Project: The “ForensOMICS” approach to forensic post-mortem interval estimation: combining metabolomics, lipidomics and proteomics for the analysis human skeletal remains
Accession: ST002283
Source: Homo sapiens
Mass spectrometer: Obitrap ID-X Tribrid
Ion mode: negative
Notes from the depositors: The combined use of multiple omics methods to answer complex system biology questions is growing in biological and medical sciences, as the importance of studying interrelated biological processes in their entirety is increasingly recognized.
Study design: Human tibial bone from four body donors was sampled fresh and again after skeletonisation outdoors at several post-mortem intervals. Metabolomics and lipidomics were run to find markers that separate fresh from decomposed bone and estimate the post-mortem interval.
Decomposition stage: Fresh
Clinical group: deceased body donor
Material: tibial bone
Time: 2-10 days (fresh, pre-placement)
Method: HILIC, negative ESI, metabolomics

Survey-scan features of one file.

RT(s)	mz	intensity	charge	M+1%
401	769.5374	4.5e4	-	-
401	702.5424	5.5e4	-	-
402	808.5999	2.1e5	-	-
402	869.5335	6.1e4	-	-
404	829.6171	2.6e5	1	55
404	801.5468	2.0e5	-	-
404	938.5317	1.7e5	1	45
404	811.6248	1.3e5	1	56
404	923.6754	1.2e5	1	55
404	861.6030	1.2e5	-	-
404	1014.6942	5.1e4	-	-
404	706.5959	4.7e4	1	55
404	859.5869	7.5e4	1	58
404	792.5294	7.3e4	1	73
404	932.5142	6.9e4	1	44
404	1017.6814	6.8e4	-	-
404	796.6296	4.7e4	-	-
404	854.5204	4.7e4	-	-
405	1035.7279	6.6e4	-	-
405	1006.5190	6.2e4	-	-
405	891.6123	4.5e4	-	-
405	727.5502	4.4e4	-	-
405	598.5031	8.9e4	1	31
405	908.6317	7.2e4	-	-
406	708.6124	1.6e5	-	-
406	783.5598	7.1e4	1	56
406	1015.7043	5.5e4	-	-
406	620.4542	4.4e4	-	-
406	859.6282	2.4e5	1	62
406	508.4712	7.3e4	-	-
407	593.4879	2.0e5	1	43
407	879.6543	1.1e5	-	-
407	887.6182	1.0e5	-	-
407	847.6281	1.7e5	1	57
407	986.6985	1.1e5	-	-
407	847.5877	9.5e4	1	52
407	709.6158	8.5e4	-	-
407	905.6294	7.6e4	1	62
407	698.5829	7.3e4	-	-
407	1062.7479	5.5e4	-	-
407	495.4764	4.9e4	-	-
408	667.5135	1.4e5	1	56
408	878.6440	7.1e4	-	-
408	896.5600	6.6e4	1	65
408	1034.7161	5.4e4	-	-
408	869.6480	4.8e4	-	-
408	463.3260	4.6e4	-	-
408	1043.6982	4.5e4	-	-
409	885.6047	1.8e5	1	59
409	812.5474	9.0e4	1	58
409	584.4874	9.0e4	1	35
409	734.5318	6.3e4	1	42
409	853.5926	5.4e4	-	-
409	953.5918	4.8e4	-	-
410	1061.7436	8.0e4	-	-
410	850.6462	2.7e5	-	-
410	739.5456	1.3e5	1	47
410	879.5361	1.2e5	1	61
410	953.5399	1.0e5	1	51
410	653.4614	9.6e4	-	-
410	947.5233	7.3e4	1	49
410	880.6576	6.2e4	-	-
410	799.5323	5.9e4	1	63
411	905.6694	1.8e5	1	52
411	689.5545	1.5e5	1	65
411	877.6400	9.4e4	-	-
411	1059.7286	5.8e4	1	81
412	841.6373	9.7e4	1	53
412	941.5919	9.1e4	1	62
412	809.5744	8.3e4	-	-
412	1021.5270	5.3e4	1	42
412	972.7097	5.3e4	-	-
412	807.5374	5.3e4	-	-
412	1137.8891	5.0e4	-	-
412	1036.7316	4.5e4	-	-
412	619.5034	2.5e5	1	41
412	911.6198	1.2e5	1	68
412	757.5597	1.1e5	-	-
412	863.5633	1.1e5	1	71
412	674.5013	7.0e4	-	-
412	827.5642	6.8e4	-	-
412	624.5188	5.6e4	-	-
413	648.4800	2.8e5	1	45
413	452.3109	4.8e4	-	-
413	534.4860	4.5e4	-	-
413	973.7366	4.4e4	-	-
414	899.6215	1.5e5	1	60
414	1023.7298	1.3e5	-	-
414	903.6139	1.2e5	1	51
414	839.6203	6.5e4	-	-
414	758.5635	6.1e4	-	-
414	761.5164	6.0e4	-	-
414	944.6868	5.9e4	-	-
414	563.4296	9.2e4	1	38
414	714.5062	5.9e4	-	-
414	967.6057	5.1e4	1	61
415	983.6808	6.2e4	1	91
415	633.3411	5.8e4	-	-
415	929.6298	5.1e4	1	73
415	795.5563	4.6e4	1	57
416	764.5411	1.9e5	1	61
416	1033.7124	7.2e4	-	-
416	867.6137	6.4e4	-	-
417	1017.2194	5.9e4	2	64
417	1015.2206	5.2e4	1	64
417	706.5968	8.5e4	1	39
417	787.5314	5.5e4	-	-
417	1042.2393	5.1e4	1	97
417	1009.6968	5.1e4	-	-
417	827.6150	4.7e4	-	-
418	766.5883	1.6e5	-	-
418	683.5431	9.3e4	1	54
418	783.5681	6.7e4	1	52
418	771.5756	5.9e4	-	-
418	833.5713	5.0e4	1	55
418	740.5225	4.4e4	-	-
419	851.6217	2.4e5	-	-
419	923.6748	1.1e5	-	-
419	810.5702	9.8e4	-	-
419	701.5521	5.7e4	1	66
419	813.5457	5.3e4	-	-
419	897.5536	1.5e5	1	52
419	891.5355	5.5e4	1	58
420	753.5861	1.4e5	1	45
420	965.5402	7.5e4	-	-
420	821.5726	4.7e4	1	57
420	753.5481	1.8e5	-	-
420	751.5487	5.5e4	1	69
421	789.5861	1.8e5	-	-
421	559.3446	1.3e5	-	-
421	811.6273	9.8e4	-	-
421	772.5468	5.8e4	1	52
421	790.5537	1.7e5	1	47
422	775.5954	9.0e4	1	55
422	726.3849	7.0e4	-	-
422	858.6449	5.5e4	-	-
423	481.3289	1.6e5	-	-
423	905.6260	8.1e4	1	76
423	869.6513	7.6e4	1	58
423	772.3745	6.6e4	1	76
423	606.3218	6.5e4	-	-
423	1018.6842	6.4e4	-	-
423	857.6448	5.8e4	-	-
423	812.6311	5.5e4	-	-
423	560.3470	5.5e4	-	-
423	466.3008	4.9e4	-	-
423	639.5182	4.7e4	-	-
423	439.2819	4.5e4	-	-
423	875.6181	1.8e5	1	56
423	809.5748	1.5e5	-	-
423	847.5876	1.2e5	1	56
423	483.3263	6.7e4	-	-
424	445.2584	1.1e5	1	26
424	943.6052	4.7e4	1	57
424	681.5288	2.4e5	1	46
424	697.4082	5.7e4	-	-
424	736.5473	5.7e4	-	-
424	727.5344	4.6e4	-	-
425	861.6030	1.3e5	-	-
425	675.3878	9.7e4	-	-
425	830.6198	4.6e4	-	-
425	606.5083	1.2e5	1	34
425	1043.6974	7.9e4	-	-
425	865.6679	7.9e4	-	-
425	650.3671	6.1e4	-	-
426	941.5903	9.6e4	1	56
426	438.2874	6.7e4	-	-
426	931.6437	5.1e4	-	-
427	546.4639	1.8e5	1	40
427	1009.5783	4.6e4	-	-
427	967.6877	2.7e5	1	57
427	556.4926	2.2e5	1	39
427	1008.7376	2.1e5	-	-
427	544.3113	1.8e5	-	-
427	901.6366	1.7e5	1	48
427	841.5925	1.6e5	-	-
427	996.6974	1.5e5	-	-
427	1011.7094	1.4e5	1	82
427	978.6852	1.4e5	-	-
427	745.5602	1.3e5	-	-
427	573.4828	1.2e5	1	43
427	421.2972	1.1e5	-	-
427	868.6124	1.0e5	1	52
427	681.5050	1.0e5	-	-
427	970.6847	8.7e4	-	-
427	596.4795	8.1e4	-	-
427	623.4986	8.1e4	-	-
427	445.2195	7.9e4	-	-
427	904.6121	7.4e4	-	-
427	559.3055	6.2e4	-	-
427	534.2825	6.1e4	-	-
427	411.2685	5.6e4	-	-
427	930.6773	5.3e4	-	-
427	878.6400	4.6e4	-	-
428	931.6853	2.7e5	1	57
428	947.6765	2.4e5	1	68
428	1005.7185	2.4e5	1	85
428	907.6843	2.0e5	1	78
428	925.6531	2.0e5	1	91
428	569.3346	1.8e5	-	-
428	998.7111	1.7e5	-	-
428	842.5965	1.6e5	1	46
428	815.5743	1.5e5	-	-
428	857.6213	1.4e5	1	48
428	913.6792	1.4e5	-	-
428	852.6249	1.4e5	1	75
428	940.7068	1.3e5	-	-
428	1017.6811	9.4e4	-	-
428	452.9208	9.0e4	-	-
428	862.6060	9.0e4	-	-
428	754.5507	8.5e4	-	-
428	852.5813	5.9e4	1	83
428	561.3021	5.8e4	-	-
428	1030.7362	5.1e4	-	-
428	810.5239	5.0e4	-	-
428	1019.6899	4.8e4	-	-
428	1039.7600	1.7e5	1	68
428	835.5888	9.7e4	1	76
428	689.5104	9.1e4	1	41
428	1017.7225	7.9e4	-	-
428	1031.7371	7.5e4	1	75
428	1044.7002	6.4e4	-	-
428	997.7540	6.1e4	1	95
428	737.5535	5.0e4	-	-
428	933.6578	4.5e4	-	-
429	485.2712	2.7e5	1	38
429	865.6375	2.7e5	1	65
429	455.2484	2.4e5	1	28
429	699.5390	2.1e5	1	49
429	993.7039	2.0e5	1	76
429	761.5160	2.0e5	1	48
429	825.6062	2.0e5	1	68
429	883.6418	1.9e5	1	87
429	971.6889	1.8e5	-	-
429	378.9166	1.7e5	-	-
429	952.6701	1.7e5	-	-
429	881.6284	1.3e5	1	90
429	775.5321	1.3e5	1	51
429	405.3023	1.2e5	1	24
429	1013.7406	1.2e5	1	80
429	1024.7267	1.2e5	1	86
429	795.5930	1.1e5	1	52
429	1026.7399	1.1e5	1	49
429	929.6736	1.1e5	-	-
429	1009.6956	9.1e4	1	77
429	875.6587	9.1e4	-	-
429	955.6062	8.9e4	1	82
429	616.5051	8.7e4	-	-
429	1022.7122	7.9e4	-	-
429	983.6809	7.6e4	-	-
429	531.3482	7.4e4	-	-
429	1021.7098	7.3e4	-	-
429	645.4844	7.2e4	-	-
429	839.6193	7.1e4	1	61
429	1016.7148	7.1e4	-	-
429	545.3135	6.8e4	-	-
429	1151.9054	6.6e4	1	70
429	1015.7027	6.2e4	-	-
429	942.7103	6.2e4	-	-
429	477.2677	6.2e4	-	-
429	377.2996	6.0e4	-	-
429	879.6050	5.9e4	1	58
429	716.5292	5.7e4	-	-
429	1020.7393	4.9e4	-	-
429	440.8870	4.9e4	-	-
429	814.5594	4.7e4	-	-
429	877.5900	4.6e4	-	-
429	825.5627	4.5e4	-	-
429	850.6061	4.5e4	-	-
429	859.5869	4.4e4	-	-
430	939.7017	2.1e5	-	-
430	984.7330	1.9e5	1	60
430	855.6095	1.3e5	1	60
430	812.5798	1.3e5	-	-
430	746.5698	1.3e5	-	-
430	626.5344	1.2e5	1	33
430	928.6682	9.4e4	-	-
430	908.6465	8.3e4	-	-
430	907.6444	8.2e4	-	-
430	1065.7773	7.5e4	1	99
430	741.5495	6.8e4	1	41
430	1029.7281	6.4e4	-	-
430	683.5050	6.2e4	-	-
430	377.2429	5.5e4	-	-
430	967.6051	5.2e4	-	-
430	1056.7537	4.6e4	-	-
430	951.6628	1.2e5	-	-
430	802.5527	8.1e4	1	54
430	762.5624	6.7e4	-	-
430	949.5886	5.0e4	-	-
430	682.5076	4.8e4	-	-
431	871.6615	1.2e5	1	71
431	446.9039	1.1e5	-	-
431	590.4899	9.0e4	-	-
431	886.6135	7.0e4	-	-
431	1019.7354	5.4e4	-	-
431	876.6616	5.1e4	-	-
431	643.5246	4.9e4	-	-
431	384.9336	9.8e4	-	-
431	617.5085	7.8e4	1	61
431	672.5027	6.5e4	-	-
432	508.3477	2.6e5	1	32
432	722.5106	2.5e5	1	40
432	648.3685	1.3e5	1	54
432	925.6790	1.3e5	-	-
432	786.5621	1.1e5	1	36
432	600.5186	9.7e4	-	-
432	781.5721	8.4e4	-	-
432	878.5944	7.7e4	-	-
432	431.1908	7.6e4	-	-
432	570.3373	7.4e4	-	-
432	527.2879	7.0e4	-	-
432	668.5163	6.5e4	-	-
432	482.3313	6.1e4	-	-
432	582.8787	4.9e4	-	-
432	586.3244	4.8e4	-	-
432	901.6757	4.7e4	-	-
433	765.5832	2.3e5	1	49
433	913.6349	2.3e5	1	49
433	779.5642	1.8e5	-	-
433	891.6524	1.7e5	1	70
433	801.5478	1.1e5	-	-
433	816.5732	9.3e4	-	-
433	838.5954	9.2e4	1	44
433	531.3709	6.9e4	-	-
433	981.6221	6.0e4	1	74
433	520.9084	5.1e4	-	-
433	837.6044	5.1e4	-	-
434	667.5133	1.5e5	-	-
434	768.5685	1.1e5	1	34
434	858.6496	5.3e4	-	-
434	748.5264	9.2e4	1	49
434	854.5911	5.8e4	-	-
435	751.5715	5.4e4	-	-
435	857.5326	4.8e4	-	-
436	781.6157	2.6e5	1	50
436	789.5853	2.1e5	1	55
436	607.5035	1.2e5	1	43
436	753.5855	7.9e4	1	54
436	781.5451	7.6e4	-	-
436	767.5282	5.7e4	1	70
436	636.4798	1.5e5	1	40
436	772.3745	8.3e4	-	-
436	671.5004	4.9e4	-	-
436	439.2818	4.7e4	-	-
436	1045.7092	4.5e4	-	-
437	761.5161	1.3e5	1	51
437	514.8914	7.6e4	-	-
437	875.6187	1.7e5	1	48
437	683.5434	1.7e5	1	38
437	862.6064	8.4e4	-	-
438	552.4968	8.7e4	-	-
438	739.5345	7.8e4	-	-
438	847.5877	7.6e4	1	42
438	439.3522	4.6e4	-	-
438	720.4080	4.5e4	-	-
438	615.4930	2.7e5	1	43
438	863.6190	7.9e4	1	60
439	712.4800	1.5e5	1	53
439	741.5499	1.2e5	1	53
439	666.4904	1.2e5	1	41
439	803.6015	2.4e5	1	48
439	809.6110	2.3e5	1	63
439	988.7129	2.0e5	-	-
439	952.7017	1.5e5	-	-
439	1023.7669	1.3e5	-	-
439	901.6356	8.8e4	1	63
439	637.5138	6.5e4	-	-
439	773.3760	6.1e4	-	-
439	618.3512	4.8e4	-	-
439	1008.7799	4.7e4	-	-
439	807.5599	4.6e4	-	-
440	788.5785	1.5e5	-	-
440	887.6602	8.8e4	1	63
440	726.3850	6.8e4	-	-
440	784.5585	6.0e4	-	-
440	831.5855	4.9e4	-	-
440	599.3271	4.6e4	-	-
441	787.5315	8.3e4	-	-
441	836.6284	1.5e5	-	-
441	727.5337	7.5e4	-	-
441	839.6205	6.4e4	1	40
441	927.6654	5.5e4	-	-
442	559.3446	1.6e5	-	-
442	889.6345	1.3e5	-	-
442	1024.7704	7.8e4	-	-
442	519.3886	6.4e4	-	-
442	565.4446	5.4e4	-	-
442	1167.9171	4.7e4	-	-
442	563.4295	1.8e5	1	32
442	934.6459	1.3e5	-	-
442	814.5948	6.8e4	1	55
442	845.5333	6.2e4	-	-
442	857.5342	6.1e4	1	47
442	914.6813	5.9e4	-	-
442	757.5358	4.9e4	-	-
442	618.4720	4.6e4	-	-
443	777.5470	1.8e5	-	-
443	790.5490	1.3e5	1	27
443	594.5082	1.1e5	1	52
